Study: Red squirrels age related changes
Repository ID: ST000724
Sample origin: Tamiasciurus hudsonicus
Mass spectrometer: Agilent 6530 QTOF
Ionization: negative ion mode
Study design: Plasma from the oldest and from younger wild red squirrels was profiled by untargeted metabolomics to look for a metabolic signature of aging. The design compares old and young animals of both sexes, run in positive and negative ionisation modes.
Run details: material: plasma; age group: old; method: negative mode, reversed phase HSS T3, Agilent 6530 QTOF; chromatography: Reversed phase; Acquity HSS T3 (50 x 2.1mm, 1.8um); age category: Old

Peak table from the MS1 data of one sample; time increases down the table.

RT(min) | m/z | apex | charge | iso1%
4.10 | 369.015 | 2.2e3 | - | -
4.10 | 409.932 | 1.7e3 | - | -
4.11 | 160.841 | 1.0e4 | - | -
4.12 | 164.836 | 2.9e3 | - | -
4.12 | 151.040 | 1.9e3 | - | -
4.15 | 137.024 | 6.8e3 | - | -
4.17 | 456.209 | 2.2e3 | 1 | 20
4.20 | 186.055 | 2.3e3 | - | -
4.20 | 258.043 | 2.1e3 | - | -
4.20 | 245.128 | 2.2e3 | 1 | 19
4.25 | 247.028 | 4.8e3 | - | -
4.26 | 227.102 | 1.9e3 | - | -
4.27 | 227.105 | 1.8e3 | - | -
4.29 | 259.995 | 4.2e3 | - | -
4.29 | 179.048 | 1.9e3 | - | -
4.30 | 131.071 | 2.2e3 | - | -
4.32 | 260.991 | 2.6e3 | - | -
4.33 | 333.074 | 1.1e4 | 1 | 17
4.33 | 222.077 | 6.6e3 | - | -
4.36 | 189.076 | 2.1e3 | - | -
4.40 | 158.082 | 5.5e3 | 1 | 9
4.43 | 295.046 | 5.3e3 | 1 | 20
4.46 | 187.014 | 5.6e3 | - | -
4.46 | 265.032 | 1.8e3 | - | -
4.46 | 289.897 | 1.7e3 | - | -
4.47 | 291.894 | 2.0e3 | - | -
4.47 | 189.011 | 2.0e3 | - | -
4.48 | 281.101 | 6.2e3 | - | -
4.48 | 145.044 | 2.3e3 | - | -
4.48 | 256.929 | 1.8e3 | - | -
4.49 | 254.928 | 2.6e3 | - | -
4.55 | 204.029 | 2.2e3 | 1 | 19
4.56 | 207.836 | 1.9e3 | - | -
4.57 | 205.839 | 2.1e3 | - | -
4.62 | 295.049 | 2.3e3 | - | -
4.63 | 323.135 | 1.6e3 | - | -
4.64 | 345.119 | 1.8e3 | - | -
4.64 | 335.091 | 1.7e3 | - | -
4.71 | 259.130 | 6.4e3 | - | -
4.71 | 131.071 | 3.9e3 | - | -
4.74 | 244.996 | 2.4e3 | - | -
4.75 | 203.003 | 2.4e3 | - | -
4.76 | 182.046 | 1.1e4 | 1 | 11
4.76 | 203.001 | 2.6e3 | - | -
4.77 | 250.034 | 3.0e3 | - | -
4.77 | 219.123 | 2.4e3 | - | -
4.81 | 249.088 | 2.3e3 | - | -
4.84 | 151.040 | 2.2e3 | - | -
4.85 | 254.928 | 2.2e3 | - | -
4.85 | 158.082 | 3.2e3 | - | -
4.86 | 187.014 | 5.6e3 | 1 | 7
4.86 | 265.032 | 1.7e3 | - | -
4.87 | 281.101 | 1.0e4 | 1 | 13
4.87 | 289.897 | 4.1e3 | 1 | 11
4.87 | 349.083 | 1.7e3 | - | -
4.89 | 245.010 | 4.5e3 | - | -
4.89 | 85.066 | 1.7e3 | - | -
4.90 | 303.924 | 2.0e3 | - | -
4.91 | 257.819 | 4.9e3 | 1 | 10
4.92 | 379.091 | 8.8e3 | 1 | 21
4.92 | 214.027 | 8.0e3 | - | -
4.92 | 338.892 | 7.1e3 | 1 | 14
4.92 | 308.113 | 5.6e3 | 1 | 24
4.92 | 197.808 | 2.9e3 | - | -
4.92 | 216.025 | 2.8e3 | 1 | 22
4.92 | 238.007 | 2.5e3 | - | -
4.93 | 246.038 | 1.1e4 | 1 | 13
4.93 | 236.009 | 7.0e3 | - | -
4.93 | 134.061 | 4.1e3 | - | -
4.93 | 175.061 | 2.7e3 | - | -
4.93 | 195.810 | 2.4e3 | - | -
4.93 | 342.887 | 1.9e3 | - | -
4.93 | 189.076 | 1.8e3 | - | -
4.94 | 255.822 | 4.8e3 | - | -
4.94 | 557.260 | 3.9e3 | 1 | 29
4.95 | 165.021 | 1.8e3 | - | -
4.99 | 175.059 | 3.0e3 | - | -
5.00 | 287.024 | 1.7e3 | - | -
5.00 | 175.092 | 1.7e3 | - | -
5.05 | 323.133 | 2.0e3 | - | -
5.08 | 151.039 | 2.9e3 | - | -
5.11 | 232.119 | 7.7e3 | 1 | 14
5.17 | 315.097 | 2.3e3 | 1 | 18
5.18 | 205.012 | 1.9e3 | - | -
5.19 | 222.076 | 1.8e3 | - | -
5.24 | 273.007 | 9.7e3 | 1 | 13
5.25 | 180.974 | 1.8e3 | - | -
5.26 | 257.073 | 1.7e3 | - | -
5.31 | 252.087 | 3.0e3 | - | -
5.34 | 263.104 | 8.3e3 | 1 | 16
5.35 | 261.106 | 5.9e3 | 1 | 17
5.35 | 259.109 | 3.7e3 | 1 | 24
5.36 | 151.040 | 5.3e3 | - | -
5.37 | 107.050 | 3.5e3 | 1 | 13
5.44 | 230.104 | 2.5e3 | - | -
5.44 | 207.051 | 1.7e3 | - | -
5.45 | 201.076 | 6.2e3 | - | -
5.45 | 266.996 | 3.6e3 | 1 | 13
5.45 | 359.035 | 2.0e3 | - | -
5.46 | 297.064 | 8.1e3 | - | -
5.46 | 262.909 | 3.8e3 | - | -
5.46 | 261.902 | 3.3e3 | - | -
5.46 | 264.907 | 2.5e3 | - | -
5.46 | 263.901 | 2.3e3 | - | -
5.47 | 131.071 | 1.0e4 | 1 | 8
5.47 | 194.996 | 9.7e3 | 1 | 11
5.47 | 138.041 | 2.7e3 | - | -
5.48 | 225.072 | 1.7e3 | - | -
5.52 | 203.092 | 5.8e3 | 1 | 14
5.52 | 163.039 | 1.8e3 | - | -
5.57 | 187.008 | 2.0e3 | - | -
5.62 | 132.867 | 1.8e3 | - | -
5.64 | 273.007 | 2.3e3 | - | -
5.65 | 159.066 | 2.5e3 | - | -
5.65 | 199.058 | 6.6e3 | 1 | 9
5.65 | 189.030 | 3.0e3 | - | -
5.65 | 341.089 | 2.2e3 | - | -
5.66 | 59.015 | 4.2e3 | - | -
5.66 | 563.234 | 2.3e3 | 1 | 35
5.67 | 477.162 | 6.6e3 | 1 | 23
5.67 | 545.148 | 1.8e3 | - | -
5.72 | 547.167 | 3.4e3 | 1 | 28
5.72 | 265.075 | 2.5e3 | - | -
5.73 | 336.072 | 2.1e3 | 1 | 20
5.74 | 322.025 | 1.9e3 | - | -
5.75 | 228.043 | 8.2e3 | - | -
5.75 | 299.078 | 6.2e3 | 1 | 18
5.75 | 74.025 | 5.3e3 | - | -
5.75 | 261.056 | 2.0e3 | - | -
5.76 | 385.140 | 1.0e4 | 1 | 21
5.76 | 250.025 | 7.1e3 | 1 | 13
5.76 | 407.123 | 5.0e3 | 1 | 24
5.76 | 230.041 | 2.9e3 | - | -
5.76 | 352.908 | 2.5e3 | - | -
5.76 | 354.906 | 2.5e3 | 1 | 22
5.77 | 160.841 | 8.6e3 | - | -
5.77 | 255.822 | 3.1e3 | - | -
5.77 | 257.819 | 3.0e3 | - | -
5.77 | 352.910 | 2.2e3 | - | -
5.78 | 328.042 | 1.8e3 | - | -
5.79 | 443.193 | 1.7e3 | - | -
5.80 | 151.040 | 3.9e3 | - | -
5.86 | 181.048 | 4.6e3 | 1 | 18
5.90 | 165.020 | 4.3e3 | - | -
5.90 | 172.040 | 3.1e3 | - | -
5.91 | 173.038 | 2.0e3 | - | -
5.93 | 188.093 | 8.6e3 | - | -
5.98 | 189.109 | 2.1e3 | - | -
6.00 | 347.091 | 3.3e3 | 1 | 24
6.00 | 179.055 | 2.6e3 | - | -
6.01 | 357.120 | 1.8e3 | - | -
6.02 | 164.928 | 1.7e3 | - | -
6.07 | 250.071 | 1.9e3 | - | -
6.10 | 170.082 | 2.0e3 | - | -
6.12 | 201.077 | 2.8e3 | - | -
6.13 | 349.108 | 2.3e3 | 1 | 23
6.13 | 359.134 | 2.0e3 | - | -
6.20 | 457.154 | 3.2e3 | - | -
6.21 | 510.156 | 2.3e3 | - | -
6.23 | 982.991 | 2.5e3 | - | -
6.23 | 230.995 | 1.9e3 | - | -
6.31 | 199.058 | 1.9e3 | - | -
6.34 | 265.075 | 1.9e3 | - | -
6.34 | 208.061 | 1.8e3 | - | -
6.38 | 201.023 | 3.8e3 | - | -
6.41 | 299.075 | 6.7e3 | 1 | 16
6.41 | 145.087 | 4.5e3 | - | -
6.45 | 267.055 | 2.4e3 | - | -
6.47 | 158.083 | 3.0e3 | - | -
6.47 | 474.211 | 1.8e3 | - | -
6.47 | 442.184 | 1.8e3 | - | -
6.49 | 164.927 | 1.9e3 | - | -
6.51 | 397.106 | 4.2e3 | 1 | 22
6.51 | 429.118 | 2.2e3 | - | -
6.53 | 203.092 | 6.2e3 | 1 | 11
6.54 | 982.989 | 3.3e3 | - | -
6.55 | 185.081 | 3.8e3 | 1 | 11
6.56 | 199.058 | 2.6e3 | - | -
6.61 | 317.078 | 2.0e3 | - | -
6.61 | 190.050 | 1.7e3 | - | -
6.66 | 264.088 | 2.5e3 | - | -
6.66 | 74.026 | 2.2e3 | - | -
6.66 | 233.043 | 4.4e3 | - | -
6.66 | 223.015 | 2.6e3 | - | -
6.66 | 59.015 | 2.1e3 | - | -
6.71 | 241.075 | 1.8e3 | 1 | 27
6.74 | 381.112 | 4.5e3 | 1 | 28
6.74 | 413.123 | 3.3e3 | 1 | 28
6.74 | 272.162 | 2.8e3 | - | -
6.74 | 403.094 | 1.7e3 | - | -
6.75 | 283.134 | 5.4e3 | 1 | 22
6.78 | 444.202 | 2.2e3 | - | -
6.81 | 527.198 | 2.1e3 | 1 | 27
6.83 | 283.083 | 8.9e3 | 1 | 13
6.85 | 273.095 | 2.4e3 | - | -
6.86 | 982.990 | 5.3e3 | - | -
6.86 | 68.997 | 1.8e3 | - | -
6.86 | 520.909 | 1.8e3 | - | -
6.86 | 248.960 | 1.7e3 | - | -
6.88 | 131.071 | 5.2e3 | 1 | 6
6.89 | 192.066 | 4.3e3 | 1 | 13
6.91 | 145.062 | 4.3e3 | - | -
6.92 | 271.166 | 5.6e3 | - | -
6.99 | 982.990 | 2.4e3 | - | -
6.99 | 240.085 | 1.8e3 | - | -
7.09 | 982.991 | 2.6e3 | - | -
7.09 | 192.066 | 2.6e3 | - | -
7.09 | 207.048 | 1.8e3 | - | -
7.11 | 167.035 | 1.8e3 | - | -
7.17 | 199.007 | 7.6e3 | 1 | 11
7.18 | 413.173 | 2.5e3 | 1 | 27
7.19 | 143.071 | 2.6e3 | - | -
7.22 | 206.082 | 7.0e3 | - | -
7.22 | 159.066 | 2.6e3 | - | -
7.23 | 225.088 | 2.7e3 | - | -
7.24 | 233.043 | 3.9e3 | 1 | 14
7.26 | 211.061 | 5.0e3 | 1 | 13
7.33 | 163.039 | 3.9e3 | 1 | 14
7.34 | 240.085 | 6.8e3 | - | -
7.34 | 230.057 | 3.4e3 | - | -
7.34 | 208.074 | 3.2e3 | - | -
7.34 | 130.087 | 2.9e3 | - | -
7.34 | 88.041 | 1.7e3 | - | -
7.41 | 178.977 | 2.4e3 | - | -
7.43 | 203.092 | 6.3e3 | 1 | 12
7.46 | 114.056 | 4.0e3 | - | -
7.51 | 363.122 | 9.4e3 | 1 | 24
7.56 | 204.066 | 1.1e4 | 1 | 18
7.56 | 413.122 | 6.0e3 | 1 | 26
7.56 | 403.094 | 2.6e3 | 1 | 32
7.56 | 231.079 | 1.8e3 | - | -
7.60 | 327.145 | 1.9e3 | - | -
7.61 | 145.086 | 1.7e3 | - | -
7.62 | 208.061 | 8.1e3 | 1 | 12
7.62 | 184.096 | 2.3e3 | - | -
7.66 | 165.032 | 1.1e4 | 1 | 11
7.66 | 246.096 | 1.8e3 | - | -
7.68 | 245.093 | 9.3e3 | - | -
7.68 | 217.108 | 5.0e3 | 1 | 15
7.68 | 275.103 | 1.8e3 | - | -
7.74 | 411.107 | 2.2e3 | 1 | 21
7.75 | 421.138 | 4.2e3 | 1 | 19
7.75 | 375.134 | 2.9e3 | 1 | 32
7.76 | 174.956 | 6.0e3 | - | -
7.76 | 599.166 | 1.8e3 | 1 | 29
7.80 | 144.045 | 3.7e3 | - | -
7.81 | 145.043 | 7.9e3 | - | -
7.82 | 374.222 | 5.6e3 | - | -
7.83 | 376.218 | 2.1e3 | 1 | 23
7.85 | 297.099 | 3.4e3 | - | -
7.86 | 161.045 | 2.2e3 | - | -
7.86 | 469.115 | 1.9e3 | - | -
7.86 | 291.108 | 1.7e3 | - | -
7.87 | 186.113 | 6.3e3 | - | -
7.87 | 274.069 | 3.2e3 | - | -
7.90 | 215.092 | 1.7e3 | - | -
7.91 | 172.097 | 3.9e3 | - | -
7.91 | 205.839 | 2.8e3 | - | -
7.91 | 143.071 | 2.0e3 | - | -
7.93 | 336.109 | 5.6e3 | - | -
7.97 | 224.056 | 3.8e3 | - | -
8.01 | 363.071 | 3.8e3 | 1 | 18
8.01 | 180.973 | 1.8e3 | - | -
8.04 | 575.196 | 1.9e3 | - | -
8.06 | 140.986 | 3.3e3 | - | -
8.07 | 196.025 | 2.9e3 | - | -
8.09 | 207.836 | 2.5e3 | - | -
8.10 | 134.865 | 1.9e3 | - | -
8.11 | 343.140 | 2.8e3 | - | -
8.11 | 313.082 | 2.6e3 | - | -
8.16 | 102.956 | 1.8e3 | - | -
8.21 | 242.943 | 1.9e3 | - | -
8.26 | 467.178 | 2.8e3 | 1 | 33
8.29 | 205.839 | 2.4e3 | - | -
8.33 | 259.119 | 4.0e3 | 1 | 14
8.34 | 303.109 | 2.8e3 | - | -
8.35 | 225.088 | 2.8e3 | - | -
8.39 | 194.983 | 2.4e3 | - | -
8.39 | 389.180 | 1.7e3 | - | -
8.40 | 297.038 | 4.1e3 | 1 | 16
8.40 | 643.186 | 1.9e3 | - | -
8.40 | 222.002 | 1.7e3 | - | -
8.42 | 329.088 | 2.0e3 | - | -
8.43 | 426.190 | 3.4e3 | 1 | 24
8.44 | 263.050 | 2.0e3 | - | -
8.45 | 231.040 | 2.7e3 | - | -
8.45 | 209.058 | 2.0e3 | - | -
8.45 | 391.136 | 1.7e3 | - | -
8.46 | 307.139 | 3.8e3 | - | -
8.46 | 369.154 | 2.9e3 | 1 | 21
8.46 | 297.947 | 2.0e3 | - | -
8.47 | 145.087 | 3.8e3 | 1 | 9
8.47 | 263.053 | 2.1e3 | - | -
8.52 | 451.138 | 1.9e3 | 1 | 28
8.52 | 179.041 | 1.8e3 | - | -
8.52 | 415.162 | 1.8e3 | - | -
8.56 | 207.836 | 2.0e3 | - | -
8.58 | 456.201 | 4.0e3 | 1 | 20
8.59 | 488.227 | 3.7e3 | 1 | 26
8.59 | 239.055 | 2.1e3 | - | -
8.62 | 481.110 | 4.5e3 | 1 | 24
8.62 | 539.190 | 3.3e3 | 1 | 28
8.62 | 517.207 | 3.9e3 | 1 | 33
8.62 | 247.119 | 3.3e3 | - | -
8.62 | 788.362 | 2.0e3 | 1 | 45
8.62 | 415.128 | 1.7e3 | - | -
8.63 | 756.329 | 1.7e3 | 1 | 55
8.64 | 509.971 | 5.0e3 | - | -
8.64 | 506.979 | 3.8e3 | - | -
8.64 | 819.143 | 3.8e3 | - | -
8.64 | 775.227 | 3.2e3 | - | -
8.65 | 817.144 | 5.8e3 | - | -
8.65 | 221.133 | 2.9e3 | - | -
8.65 | 283.133 | 2.8e3 | - | -
8.66 | 408.130 | 2.4e3 | 1 | 26
8.66 | 445.061 | 1.7e3 | - | -
8.67 | 693.630 | 5.8e3 | - | -
8.67 | 391.140 | 4.6e3 | - | -
8.67 | 443.106 | 2.2e3 | 1 | 26
8.67 | 435.164 | 1.9e3 | 1 | 34
8.67 | 347.306 | 1.8e3 | - | -
8.67 | 239.144 | 9.6e3 | 1 | 19
8.67 | 521.238 | 7.4e3 | 1 | 38
8.67 | 143.086 | 4.6e3 | 1 | 14
8.68 | 818.140 | 9.3e3 | - | -
8.68 | 521.240 | 6.2e3 | 1 | 45
8.68 | 820.140 | 2.6e3 | 1 | 38
8.68 | 779.249 | 1.8e3 | - | -
8.69 | 175.097 | 6.5e3 | 1 | 10
8.69 | 508.977 | 3.8e3 | - | -
8.69 | 776.231 | 1.8e3 | - | -
8.72 | 403.093 | 1.0e4 | 1 | 21
8.72 | 475.092 | 4.2e3 | - | -
8.72 | 481.109 | 4.1e3 | 1 | 27
8.72 | 771.217 | 2.0e3 | 1 | 47
8.72 | 471.008 | 3.6e3 | 1 | 25
8.72 | 783.177 | 1.7e3 | 1 | 37
8.73 | 471.075 | 2.7e3 | 1 | 26
8.73 | 187.097 | 1.7e3 | - | -
8.74 | 245.139 | 4.1e3 | 1 | 17
8.76 | 157.086 | 3.3e3 | - | -
8.77 | 204.066 | 5.8e3 | - | -
8.84 | 405.119 | 4.8e3 | 1 | 27
8.85 | 145.087 | 3.6e3 | - | -
8.87 | 219.123 | 2.7e3 | - | -
8.87 | 151.039 | 2.2e3 | - | -
8.87 | 215.093 | 1.9e3 | - | -
8.87 | 217.107 | 4.3e3 | 1 | 17
8.90 | 257.819 | 2.3e3 | - | -
8.91 | 275.105 | 2.1e3 | - | -
8.92 | 359.128 | 2.4e3 | - | -
8.94 | 205.839 | 2.4e3 | - | -
8.97 | 492.202 | 4.5e3 | 1 | 25
8.98 | 325.094 | 2.8e3 | 1 | 16
8.98 | 207.836 | 2.2e3 | - | -
8.99 | 255.822 | 2.5e3 | - | -
9.01 | 248.092 | 2.5e3 | - | -
9.03 | 309.046 | 2.7e3 | - | -
9.06 | 159.102 | 1.0e4 | 1 | 11
9.07 | 507.993 | 1.9e3 | - | -
9.07 | 717.290 | 8.7e3 | 1 | 45
9.07 | 405.110 | 8.5e3 | 1 | 23
9.07 | 473.023 | 2.7e3 | 1 | 28
9.08 | 483.125 | 3.1e3 | 1 | 23
9.08 | 477.107 | 2.0e3 | 1 | 34
9.08 | 473.092 | 1.9e3 | - | -
9.08 | 509.990 | 1.7e3 | - | -
9.25 | 140.986 | 3.2e3 | - | -
9.30 | 363.181 | 1.8e3 | - | -
9.34 | 529.265 | 2.5e3 | 1 | 41
9.37 | 247.119 | 1.8e3 | - | -
9.38 | 468.201 | 2.6e3 | 1 | 31
9.39 | 429.213 | 3.2e3 | 1 | 22
9.39 | 261.135 | 2.8e3 | - | -
9.40 | 134.866 | 2.0e3 | - | -
9.43 | 297.099 | 3.4e3 | 1 | 18
9.43 | 464.207 | 2.1e3 | 1 | 30
9.47 | 229.108 | 3.0e3 | - | -
9.47 | 349.109 | 2.4e3 | 1 | 23
9.48 | 401.182 | 2.5e3 | - | -
9.48 | 313.131 | 1.7e3 | - | -
9.53 | 199.097 | 2.7e3 | 1 | 16
9.53 | 201.113 | 2.4e3 | - | -
9.56 | 369.120 | 3.1e3 | 1 | 27
9.57 | 345.134 | 2.7e3 | 1 | 28
9.64 | 505.193 | 2.3e3 | 1 | 27
9.66 | 185.081 | 2.8e3 | - | -
9.66 | 347.148 | 1.7e3 | 1 | 28
9.67 | 793.858 | 1.9e3 | 2 | 80
9.68 | 265.075 | 5.5e3 | 1 | 17
9.71 | 175.097 | 1.0e4 | - | -
9.72 | 116.071 | 1.8e3 | - | -
9.73 | 743.335 | 4.3e3 | 2 | 78
9.74 | 261.134 | 2.8e3 | - | -
9.74 | 333.138 | 1.7e3 | - | -
9.77 | 189.113 | 9.5e3 | 1 | 10
9.77 | 230.082 | 6.8e3 | 1 | 20
9.79 | 229.119 | 4.7e3 | - | -
9.80 | 186.113 | 2.6e3 | - | -
9.82 | 231.133 | 2.0e3 | - | -
